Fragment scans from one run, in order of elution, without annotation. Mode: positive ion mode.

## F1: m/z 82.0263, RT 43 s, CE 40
56.7449 91.1 | 62.0936 100.0 | 64.7940 96.6

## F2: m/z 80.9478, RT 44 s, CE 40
51.0233 4.9 | 53.0389 100.0 | 59.8939 3.5 | 79.0542 14.1 | 80.9478 48.5

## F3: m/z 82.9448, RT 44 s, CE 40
55.0182 13.4 | 55.0545 100.0 | 56.0497 60.5 | 82.9451 19.8

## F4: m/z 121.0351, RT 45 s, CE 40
61.0398 100.0

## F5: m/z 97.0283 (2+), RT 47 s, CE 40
53.0024 1.1 | 53.9922 1.9 | 55.0545 1.8 | 56.0497 1.6 | 56.9651 11.8
60.0443 1.1 | 61.0400 3.9 | 68.0496 1.3 | 69.0337 16.6 | 69.0447 4.4
70.0288 1.8 | 70.0401 1.3 | 76.5151 2.0 | 77.0126 12.5 | 80.0130 6.2
85.5204 1.3 | 86.0179 8.6 | 97.0285 100.0

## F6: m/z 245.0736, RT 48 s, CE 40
75.6629 8.7 | 98.9865 10.3 | 116.9969 15.7 | 245.0742 100.0

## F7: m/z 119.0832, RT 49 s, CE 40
58.0655 80.4 | 59.0733 100.0 | 60.0765 5.0

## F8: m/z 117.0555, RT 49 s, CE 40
58.0654 73.2 | 59.0732 95.4 | 70.0651 100.0 | 71.0686 10.5

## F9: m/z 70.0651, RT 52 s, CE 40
68.0494 1.6 | 70.0652 100.0

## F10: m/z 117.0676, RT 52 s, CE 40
59.0731 1.1 | 70.0653 100.0 | 71.0686 10.3 | 72.0808 1.4

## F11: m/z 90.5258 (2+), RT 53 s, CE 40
56.9651 100.0 | 58.5048 7.3 | 67.5100 42.1 | 68.0116 1.5 | 70.0126 1.4
74.9754 1.9 | 76.5151 50.2 | 77.0127 1.7 | 77.0171 1.0 | 79.0179 8.3
85.5206 7.5 | 86.0180 1.2 | 88.0231 10.5

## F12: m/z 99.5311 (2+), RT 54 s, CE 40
55.0181 1.8 | 56.9651 100.0 | 58.5048 8.0 | 60.0448 7.5 | 67.5100 43.4
68.0078 3.2 | 69.0335 3.3 | 71.0492 4.4 | 72.0445 12.7 | 76.5151 84.4
77.0128 21.0 | 79.0179 20.1 | 83.0128 2.0 | 85.5206 31.6 | 86.0179 14.0
88.0232 24.5 | 97.0078 9.9 | 97.0285 3.3

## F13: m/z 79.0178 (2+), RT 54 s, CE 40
56.9651 100.0 | 58.0655 1.2 | 58.5048 6.2 | 59.0733 1.0 | 60.0448 1.7
61.0398 2.8 | 67.5100 37.5 | 68.0116 1.2 | 74.9754 1.7 | 76.5152 47.6
77.0127 1.4 | 79.0177 1.9 | 85.5205 6.0 | 88.0233 3.0 | 97.0077 1.5

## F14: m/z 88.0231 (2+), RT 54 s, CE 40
56.0022 1.5 | 56.9651 100.0 | 58.5047 3.7 | 60.0448 7.1 | 61.0398 1.9
67.5100 32.6 | 68.0077 2.9 | 69.0337 1.2 | 70.0652 4.6 | 71.0128 1.5
71.0492 12.2 | 74.9755 2.8 | 76.5151 58.0 | 77.0127 11.3 | 79.0179 6.8
85.5204 21.7 | 86.0179 6.6 | 88.0232 7.9

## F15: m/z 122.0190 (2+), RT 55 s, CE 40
56.9651 46.0 | 61.0399 43.0 | 67.5100 11.9 | 70.0126 3.2 | 76.5151 15.3
78.9970 6.2 | 79.0178 52.0 | 84.9597 100.0 | 85.9632 2.9 | 88.0232 72.0
95.0492 3.2 | 97.0077 35.9 | 97.0283 3.8 | 99.0029 7.3 | 102.9702 23.8
105.0026 3.6 | 122.0191 85.4 | 138.9915 2.4

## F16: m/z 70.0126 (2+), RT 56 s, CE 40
56.9651 100.0 | 57.8373 4.0 | 58.5047 4.3 | 60.7958 3.3 | 67.5100 41.5
68.0494 3.9 | 76.5153 39.7 | 92.2212 3.0 | 123.2372 3.2

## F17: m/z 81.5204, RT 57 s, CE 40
53.0388 5.0 | 56.9651 100.0 | 60.9580 15.1 | 68.0118 1.6 | 71.0293 1.9
74.9757 2.5 | 79.0543 1.9

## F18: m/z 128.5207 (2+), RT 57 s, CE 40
55.0547 58.3 | 56.9651 24.5 | 57.0338 43.3 | 69.0337 100.0 | 70.0652 19.3
82.0652 59.4 | 83.0491 48.8 | 83.0605 66.1 | 83.0857 30.1 | 99.0186 33.9
100.0244 30.3 | 100.0755 27.2 | 105.0032 48.3 | 111.0437 15.3 | 116.9970 16.0
118.0345 27.6 | 123.0140 41.2 | 135.0076 27.3

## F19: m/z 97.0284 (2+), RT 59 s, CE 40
56.0497 11.6 | 56.9651 100.0 | 60.0446 12.5 | 67.5100 17.9 | 69.0337 28.0
69.0447 11.0 | 72.9372 4.2 | 74.5176 3.9 | 76.5150 69.6 | 77.0129 16.0
78.9970 11.4 | 79.0177 11.7 | 80.0130 13.9 | 83.5231 9.3 | 85.5204 41.7
86.0180 13.4 | 88.0232 11.8 | 97.0285 61.9

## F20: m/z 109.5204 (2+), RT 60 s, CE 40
56.9651 100.0 | 57.0337 10.7 | 67.0543 14.3 | 75.0096 10.0 | 76.5152 24.2
77.0129 10.6 | 79.0180 4.3 | 81.0698 5.9 | 85.0286 17.8 | 85.5206 13.4
86.0180 9.7 | 87.0041 9.7 | 88.0228 6.1 | 89.0069 18.8 | 90.9029 6.0
98.0123 38.8 | 107.0176 10.6 | 158.9967 5.1

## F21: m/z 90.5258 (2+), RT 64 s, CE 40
56.9651 100.0 | 58.5049 7.4 | 67.5100 43.4 | 74.9752 1.8 | 76.5151 59.3
77.0129 1.6 | 77.0170 1.0 | 79.0179 7.0 | 85.5204 10.4 | 88.0231 11.9

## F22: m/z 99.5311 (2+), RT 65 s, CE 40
55.0181 3.0 | 56.9651 100.0 | 58.5049 7.3 | 60.0446 4.9 | 67.5100 39.2
71.0492 4.0 | 72.0445 11.7 | 76.5151 71.6 | 77.0127 9.1 | 77.0170 1.8
79.0178 21.8 | 85.5204 31.4 | 86.0179 8.1 | 87.0037 1.7 | 88.0231 28.1
94.5257 1.6 | 97.0077 10.7 | 97.0286 5.4

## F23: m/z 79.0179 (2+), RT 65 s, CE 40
56.9651 100.0 | 58.5049 5.0 | 60.0447 1.2 | 61.0398 1.4 | 67.5100 37.5
74.9755 1.8 | 76.5151 45.0 | 77.0168 1.2 | 79.0177 1.4 | 85.5204 6.6
88.0232 2.5 | 97.0077 1.1

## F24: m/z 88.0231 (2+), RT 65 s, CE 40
56.9651 100.0 | 58.5048 5.9 | 60.0447 6.0 | 67.5100 33.1 | 70.0651 3.4
71.0492 1.3 | 74.9754 2.7 | 76.5152 54.8 | 77.0128 6.1 | 79.0178 5.2
85.5205 16.4 | 86.0180 4.8 | 88.0233 9.4

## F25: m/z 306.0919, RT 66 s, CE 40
85.0312 44.9 | 101.0344 97.9 | 178.8766 48.3 | 190.0455 100.0

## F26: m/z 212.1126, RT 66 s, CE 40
59.0332 45.9 | 84.9597 100.0 | 104.0004 41.8 | 107.0277 61.9 | 131.9741 50.2
136.0625 79.9 | 141.0661 85.2 | 212.1164 58.3

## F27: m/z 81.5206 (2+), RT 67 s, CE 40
51.7674 1.3 | 53.0390 3.1 | 56.9650 100.0 | 58.5049 7.4 | 60.9579 12.9
67.5099 39.4 | 69.5072 3.3 | 71.0293 2.3 | 76.5152 52.5 | 78.5120 7.1
85.5206 8.9 | 98.5137 1.5 | 101.3747 1.3 | 138.8889 1.4

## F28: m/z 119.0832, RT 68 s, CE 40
55.0546 18.1 | 56.0579 1.1 | 72.0808 100.0 | 73.0842 9.7

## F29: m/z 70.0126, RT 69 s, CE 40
56.9651 100.0 | 57.0208 2.3 | 57.7565 2.3 | 58.5049 5.4 | 67.5100 31.2
67.5345 2.2

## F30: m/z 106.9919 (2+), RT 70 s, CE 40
55.0182 5.1 | 56.9651 100.0 | 60.0446 5.2 | 60.9578 8.4 | 67.5100 13.5
76.5152 5.6 | 78.9970 4.2 | 79.0543 25.1 | 80.0496 5.7 | 83.5232 5.5
85.5203 7.1 | 88.9527 16.2 | 97.0078 85.8 | 125.0116 5.9 | 125.9610 13.6
128.9858 7.7 | 146.9957 27.3 | 165.0075 5.8

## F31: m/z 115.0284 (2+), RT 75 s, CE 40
55.0182 28.3 | 55.9345 9.2 | 56.9651 100.0 | 67.5100 10.1 | 69.0337 14.5
69.0700 21.5 | 70.0653 47.8 | 72.9370 22.2 | 76.5152 14.8 | 85.5206 7.8
86.0710 9.9 | 88.0232 10.7 | 93.0368 11.6 | 97.9913 8.8 | 110.9753 8.7
128.9857 27.4 | 146.9963 60.8 | 165.0068 20.6

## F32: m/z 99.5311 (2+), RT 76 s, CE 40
55.0180 1.4 | 56.9651 100.0 | 58.5049 5.6 | 60.0448 5.5 | 67.5100 45.6
71.0492 4.2 | 71.0603 1.3 | 72.0445 6.8 | 76.5151 64.9 | 77.0127 9.7
79.0179 21.5 | 83.0128 2.0 | 85.5206 26.4 | 86.0180 5.2 | 87.0040 4.3
88.0232 29.4 | 97.0075 8.5 | 97.0283 3.7

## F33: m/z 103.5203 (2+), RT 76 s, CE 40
55.0184 6.8 | 56.9651 93.8 | 57.0337 6.5 | 58.0290 3.7 | 58.0654 15.4
60.0447 20.7 | 60.0811 9.5 | 61.0399 9.3 | 67.5101 10.2 | 69.5067 3.5
76.5151 9.3 | 79.0181 3.4 | 84.9597 100.0 | 85.0286 6.6 | 120.9807 13.9
128.9857 9.2 | 146.9961 23.9 | 165.0067 7.1

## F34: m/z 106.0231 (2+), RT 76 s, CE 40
55.0184 4.8 | 56.9651 100.0 | 60.0447 5.9 | 60.9580 3.6 | 67.5100 11.1
79.0543 5.6 | 85.5203 3.8 | 86.9925 7.3 | 88.0235 3.8 | 88.9524 5.9
94.0010 18.6 | 97.0078 31.6 | 103.0062 16.5 | 119.0012 3.8 | 123.0134 11.2
128.9856 11.0 | 146.9964 40.2 | 165.0075 7.0

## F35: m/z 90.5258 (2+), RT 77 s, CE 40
56.9651 100.0 | 58.5048 8.9 | 67.5100 51.1 | 74.9755 1.8 | 76.5151 52.7
79.0179 8.8 | 85.5206 7.5 | 88.0232 9.6

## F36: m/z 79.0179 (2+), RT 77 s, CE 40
56.9651 100.0 | 58.5048 4.2 | 61.0398 1.3 | 67.5100 33.6 | 68.0118 1.2
74.9756 2.0 | 76.5151 47.7 | 79.0177 1.3 | 85.5204 9.3 | 88.0233 2.7

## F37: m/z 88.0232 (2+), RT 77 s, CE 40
56.9651 100.0 | 58.5049 5.1 | 60.0447 5.8 | 67.5100 36.9 | 70.0652 3.4
74.9756 2.9 | 76.5152 57.7 | 77.0129 5.4 | 77.0168 1.1 | 79.0179 5.3
85.5206 17.5 | 86.0179 3.7 | 88.0231 9.2

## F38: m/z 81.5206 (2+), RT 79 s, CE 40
53.0389 3.3 | 56.9651 100.0 | 58.5048 5.5 | 59.5213 1.3 | 60.5015 1.1
60.9581 13.7 | 67.5100 46.3 | 69.5065 5.1 | 71.0291 5.0 | 74.9752 1.5
76.5151 47.6 | 78.5119 6.2 | 79.0177 1.2 | 79.0543 3.0 | 85.5203 8.6
88.0231 1.9

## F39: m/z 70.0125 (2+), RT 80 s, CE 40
56.9651 100.0 | 58.5049 5.2 | 62.7982 2.5 | 67.5100 36.7 | 76.5151 46.9
95.8105 2.4 | 104.1636 2.0 | 111.9156 2.6

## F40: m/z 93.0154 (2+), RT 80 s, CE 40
53.2831 4.4 | 56.9652 78.8 | 57.0336 16.1 | 58.0290 4.9 | 60.9580 100.0
69.5065 38.1 | 71.0293 6.9 | 75.0260 5.5 | 76.9792 4.7 | 78.5118 54.7
81.0143 16.8 | 84.9596 30.4 | 87.5169 9.5 | 90.0196 7.7 | 91.0103 9.7
91.0493 5.6 | 102.9701 7.5 | 105.2245 5.1

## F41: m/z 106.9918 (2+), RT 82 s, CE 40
52.4500 4.2 | 56.9650 44.5 | 60.9582 8.5 | 71.9293 7.3 | 75.8072 4.7
76.5151 7.1 | 78.9973 8.7 | 79.0542 43.3 | 83.5228 6.6 | 88.9527 20.3
88.9907 5.2 | 92.5285 10.5 | 97.0077 100.0 | 125.0122 4.6 | 125.9609 16.0
158.9231 4.5

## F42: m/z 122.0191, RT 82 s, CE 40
56.9651 30.5 | 60.9867 1.6 | 61.0398 23.1 | 67.0657 1.7 | 78.9970 9.5
79.0177 2.6 | 79.0542 2.7 | 84.9598 100.0 | 85.9629 1.8 | 88.0232 3.4
95.0487 2.5 | 97.0078 45.0 | 99.0035 8.7 | 102.9703 24.1 | 105.0032 6.5
122.0191 81.6

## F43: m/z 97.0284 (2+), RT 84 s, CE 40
55.0546 5.3 | 56.0497 11.5 | 56.9426 9.5 | 56.9651 100.0 | 60.0446 11.3
67.5100 18.5 | 69.0337 30.7 | 69.0449 9.7 | 70.0287 4.4 | 76.5151 71.7
77.0128 19.4 | 78.9971 17.7 | 79.0179 14.1 | 80.0132 5.7 | 85.5206 32.7
86.0180 5.6 | 88.0232 15.0 | 97.0286 50.4

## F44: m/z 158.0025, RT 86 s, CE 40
54.9472 32.1 | 55.9347 60.3 | 70.9418 36.2 | 72.9372 17.1 | 78.9970 20.2
88.9524 18.8 | 90.9480 18.4 | 97.0077 94.4 | 106.9919 15.8 | 111.9681 56.3
112.9666 5.7 | 116.9668 5.2 | 125.0022 100.0 | 128.9509 13.9 | 129.9792 52.9
135.9449 5.2 | 146.9615 21.4 | 153.9561 5.9

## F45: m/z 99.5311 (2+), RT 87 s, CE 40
55.0182 2.1 | 56.9651 100.0 | 58.5048 8.4 | 60.0448 3.3 | 67.5100 41.9
68.0118 1.9 | 71.0492 4.4 | 72.0446 9.7 | 74.9754 1.7 | 76.5151 71.3
77.0129 8.9 | 78.9973 2.0 | 79.0179 21.4 | 85.5206 28.2 | 86.0180 4.1
88.0231 32.9 | 97.0077 9.1 | 97.0285 4.2

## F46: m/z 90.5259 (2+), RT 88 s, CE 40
56.0021 1.1 | 56.9651 100.0 | 58.5048 6.7 | 67.5100 43.1 | 68.0116 1.4
74.9754 1.7 | 76.5151 53.3 | 79.0179 6.9 | 85.5206 10.1 | 88.0232 12.3
97.0282 1.5

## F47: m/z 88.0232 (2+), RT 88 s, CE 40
56.9651 100.0 | 58.5048 6.7 | 60.0447 4.0 | 67.5100 34.1 | 70.0651 3.0
74.9754 1.6 | 76.5152 53.3 | 77.0129 5.1 | 77.0166 1.3 | 79.0180 6.1
85.5205 16.2 | 86.0180 4.0 | 88.0231 9.7

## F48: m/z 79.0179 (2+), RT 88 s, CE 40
56.9650 100.0 | 58.5048 6.2 | 67.5100 41.9 | 74.9754 2.0 | 76.5150 46.3
77.0170 1.3 | 85.5205 6.9 | 88.0231 2.3 | 97.0077 1.6

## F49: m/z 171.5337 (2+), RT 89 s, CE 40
55.0544 4.0 | 56.9650 12.6 | 72.0443 11.4 | 84.0443 10.6 | 84.9597 100.0
88.9523 3.5 | 89.0709 17.8 | 98.9752 6.6 | 99.0434 3.9 | 102.9702 22.8
109.0756 3.2 | 116.9856 4.9 | 120.9807 5.5 | 124.0154 3.9 | 125.9605 3.6
148.9764 16.1 | 155.0452 16.5 | 169.0312 3.2

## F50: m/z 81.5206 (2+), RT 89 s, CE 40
53.0390 1.1 | 56.9651 100.0 | 58.5048 6.0 | 60.9580 11.6 | 67.5100 33.2
69.5067 5.2 | 71.0293 1.5 | 74.9754 2.0 | 76.5151 51.0 | 77.0796 1.1
78.5119 8.5 | 79.0542 2.1 | 85.5206 8.0

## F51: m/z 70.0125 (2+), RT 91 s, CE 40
56.9651 100.0 | 62.9650 2.7 | 67.5100 35.9 | 76.5151 43.5 | 85.5207 4.9
86.5848 2.3

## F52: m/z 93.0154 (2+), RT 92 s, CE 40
56.9650 94.9 | 57.0338 24.9 | 59.9613 4.6 | 60.5016 8.3 | 60.9579 100.0
67.3254 4.1 | 69.5065 52.6 | 71.3386 4.2 | 75.0263 6.6 | 76.5150 5.0
78.5117 69.9 | 80.4274 5.2 | 84.9598 29.9 | 90.0195 8.8 | 91.0106 7.6
102.9705 5.9 | 159.8806 4.7 | 177.0705 5.0

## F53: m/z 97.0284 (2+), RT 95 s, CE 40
56.0498 17.2 | 56.9652 100.0 | 60.0446 5.0 | 60.9868 4.2 | 67.5099 16.4
69.0337 28.7 | 69.0446 5.1 | 70.0288 5.6 | 76.5151 54.0 | 77.0129 9.4
78.9971 23.0 | 79.0179 9.9 | 80.0131 11.5 | 83.5228 5.7 | 85.5206 29.3
86.0180 10.1 | 88.0232 13.1 | 97.0286 47.9

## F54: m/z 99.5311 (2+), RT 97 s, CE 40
56.9651 100.0 | 58.5049 6.6 | 60.0446 1.7 | 60.9869 1.2 | 67.5101 37.1
71.0492 2.9 | 72.0443 8.7 | 74.9754 1.6 | 76.5151 61.1 | 77.0127 5.4
78.9973 3.1 | 79.0178 20.0 | 83.0126 1.3 | 85.5204 19.7 | 86.0180 4.4
88.0232 29.9 | 97.0077 11.5 | 97.0282 1.8

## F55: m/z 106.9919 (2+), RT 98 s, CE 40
56.9652 26.9 | 60.9578 7.4 | 71.9293 7.2 | 76.5153 4.1 | 78.9970 7.0
79.0542 20.4 | 88.9527 20.3 | 92.0307 5.5 | 97.0077 100.0 | 114.3271 3.3
125.0115 3.5

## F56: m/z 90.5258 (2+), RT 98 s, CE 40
56.9651 100.0 | 58.5049 6.2 | 67.5100 37.3 | 74.9754 1.5 | 76.5151 53.3
79.0178 7.5 | 85.5204 8.6 | 88.0232 12.3 | 97.0285 1.4

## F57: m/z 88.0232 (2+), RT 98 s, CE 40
56.9651 100.0 | 58.5049 5.3 | 60.0448 4.2 | 67.5100 41.5 | 70.0652 3.6
74.9754 2.5 | 76.5150 51.6 | 77.0126 4.9 | 79.0179 6.9 | 85.5205 14.5
86.0180 2.9 | 88.0231 8.7

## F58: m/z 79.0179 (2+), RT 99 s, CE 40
56.9651 100.0 | 58.5048 4.7 | 61.0398 1.2 | 67.5100 33.3 | 74.9755 2.2
76.5151 46.2 | 79.0178 1.1 | 85.5204 8.4 | 88.0231 2.0 | 97.0077 1.5

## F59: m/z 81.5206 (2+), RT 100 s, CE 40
53.0390 1.6 | 56.9651 100.0 | 58.5049 4.3 | 60.9581 13.9 | 67.5100 34.5
69.5067 4.4 | 74.9757 1.4 | 76.5151 42.4 | 78.5118 4.1 | 79.0543 1.7
85.5202 8.1 | 87.5170 1.8 | 97.0077 1.3

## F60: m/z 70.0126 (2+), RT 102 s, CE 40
52.7679 2.0 | 56.9651 100.0 | 58.5049 3.6 | 67.5101 29.9 | 75.1875 1.9
76.0603 2.2 | 76.5150 42.6 | 78.6244 2.2 | 85.5207 7.9 | 111.0650 2.0
114.0610 2.0 | 123.4662 1.8 | 131.0613 2.1

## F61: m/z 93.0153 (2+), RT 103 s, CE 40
56.3946 4.3 | 56.9651 87.6 | 57.0338 9.8 | 60.5017 4.3 | 60.9580 100.0
61.1219 4.3 | 69.5068 54.5 | 75.0259 6.7 | 76.9687 4.5 | 76.9775 4.3
78.5118 81.6 | 81.0145 8.3 | 84.9596 42.7 | 90.0198 8.0 | 91.0098 5.1
100.8477 4.1 | 102.1748 4.6 | 102.9700 10.0

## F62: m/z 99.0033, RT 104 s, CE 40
56.9651 100.0 | 58.0290 1.3 | 60.0448 4.7 | 70.0126 2.7 | 71.0492 4.4
72.0443 3.9 | 74.9753 1.7 | 77.0129 1.5 | 78.9971 4.8 | 79.0177 21.2
87.0041 2.6 | 88.0231 27.4 | 97.0077 21.3 | 97.0286 2.4 | 99.0031 12.5

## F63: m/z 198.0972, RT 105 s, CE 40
79.0893 21.6 | 111.9704 26.1 | 174.9847 100.0 | 176.1954 24.6

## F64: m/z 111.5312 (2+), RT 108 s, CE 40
55.0546 2.0 | 56.0497 6.3 | 56.9651 100.0 | 58.5051 2.0 | 67.0544 1.9
67.5100 13.4 | 76.5150 20.8 | 77.0129 1.5 | 79.0180 19.4 | 84.0443 58.4
85.5204 2.6 | 88.0233 26.4 | 88.5153 11.7 | 88.5203 1.8 | 94.0287 2.6
97.0286 2.4 | 97.5204 41.3 | 106.5258 6.3

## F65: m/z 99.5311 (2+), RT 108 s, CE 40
55.0182 2.9 | 56.9651 100.0 | 58.5048 6.6 | 67.5100 41.1 | 71.0494 4.4
72.0445 10.1 | 76.5152 55.1 | 77.0127 4.7 | 78.9970 2.9 | 79.0179 18.1
84.0442 9.0 | 85.5206 20.9 | 86.0180 3.1 | 88.0231 27.7 | 88.5155 1.7
97.0076 13.2 | 97.0285 3.4 | 97.5205 3.0

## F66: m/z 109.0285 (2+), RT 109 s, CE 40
56.9651 100.0 | 67.0545 3.4 | 72.9373 5.8 | 76.5152 23.9 | 77.0126 4.1
79.0177 4.6 | 81.0701 3.6 | 84.0443 57.9 | 85.5207 19.0 | 86.0178 3.4
88.0235 15.8 | 88.5152 18.5 | 90.9033 5.2 | 90.9476 4.8 | 97.0077 11.1
97.5205 60.1 | 106.5258 5.9 | 109.0281 5.0

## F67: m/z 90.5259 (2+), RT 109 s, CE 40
56.9651 100.0 | 58.5049 6.2 | 67.5100 40.3 | 70.0126 1.3 | 74.9752 2.1
76.5151 55.2 | 77.0170 1.1 | 79.0179 9.4 | 85.5204 9.9 | 88.0232 10.6

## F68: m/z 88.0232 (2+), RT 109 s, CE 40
56.9651 100.0 | 58.5048 6.0 | 60.0446 3.4 | 67.5100 38.7 | 70.0651 3.8
74.9756 2.3 | 76.5152 50.6 | 77.0129 4.2 | 77.0170 1.4 | 79.0179 7.2
85.5205 10.2 | 86.0183 1.8 | 88.0231 8.7

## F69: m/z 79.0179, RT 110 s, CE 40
56.9651 100.0 | 58.5049 5.4 | 61.0400 1.1 | 67.5100 37.2 | 68.0118 1.1
74.9753 1.8 | 76.5151 48.0 | 77.0170 1.5 | 79.0177 1.7

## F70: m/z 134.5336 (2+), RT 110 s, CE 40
56.9651 52.0 | 70.9419 2.5 | 79.5099 2.8 | 84.0443 50.9 | 86.0603 6.4
88.5153 27.4 | 88.9524 7.8 | 89.0169 2.1 | 97.0077 43.2 | 97.5204 100.0
100.0233 10.4 | 106.5257 17.5 | 106.9630 2.9 | 109.0285 16.6 | 111.5179 7.8
116.0021 2.5 | 125.0024 8.6 | 158.0132 2.5

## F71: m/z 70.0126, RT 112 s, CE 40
56.9651 100.0 | 58.5049 10.1 | 67.5100 40.2

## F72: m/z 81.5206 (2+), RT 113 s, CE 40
53.0389 1.6 | 56.9651 100.0 | 58.5047 2.1 | 60.9579 12.7 | 67.5100 42.3
69.5069 6.7 | 71.0293 1.3 | 74.9754 2.2 | 76.5150 53.6 | 78.5116 7.6
79.0177 1.1 | 79.0543 1.2 | 85.5206 6.3 | 87.5171 1.3 | 88.0232 3.9
92.0828 1.4 | 97.0075 1.4 | 141.6654 1.1

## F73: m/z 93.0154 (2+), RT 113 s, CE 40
56.9651 83.0 | 57.0336 21.5 | 57.1751 3.7 | 60.9581 100.0 | 67.5100 5.1
69.5065 48.2 | 73.4441 4.4 | 73.6239 3.9 | 75.0262 9.3 | 76.5151 6.6
77.2966 3.9 | 77.3962 3.9 | 78.5118 58.5 | 81.8576 4.1 | 84.9598 39.0
87.5170 6.4 | 95.0488 5.0 | 102.9704 7.6

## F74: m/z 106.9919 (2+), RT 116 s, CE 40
56.9651 17.7 | 60.9580 19.1 | 68.9524 3.4 | 71.9295 4.5 | 78.9970 5.5
79.0542 34.1 | 84.0250 4.7 | 88.9527 21.0 | 88.9898 4.6 | 95.0491 4.3
97.0077 100.0 | 98.1242 3.4 | 125.0117 4.2 | 125.9610 6.2 | 149.2595 3.6
170.9876 4.0

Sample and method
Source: Canis lupus familiaris
Instrument: Thermo Q Exactive Orbitrap
Material: serum
Sample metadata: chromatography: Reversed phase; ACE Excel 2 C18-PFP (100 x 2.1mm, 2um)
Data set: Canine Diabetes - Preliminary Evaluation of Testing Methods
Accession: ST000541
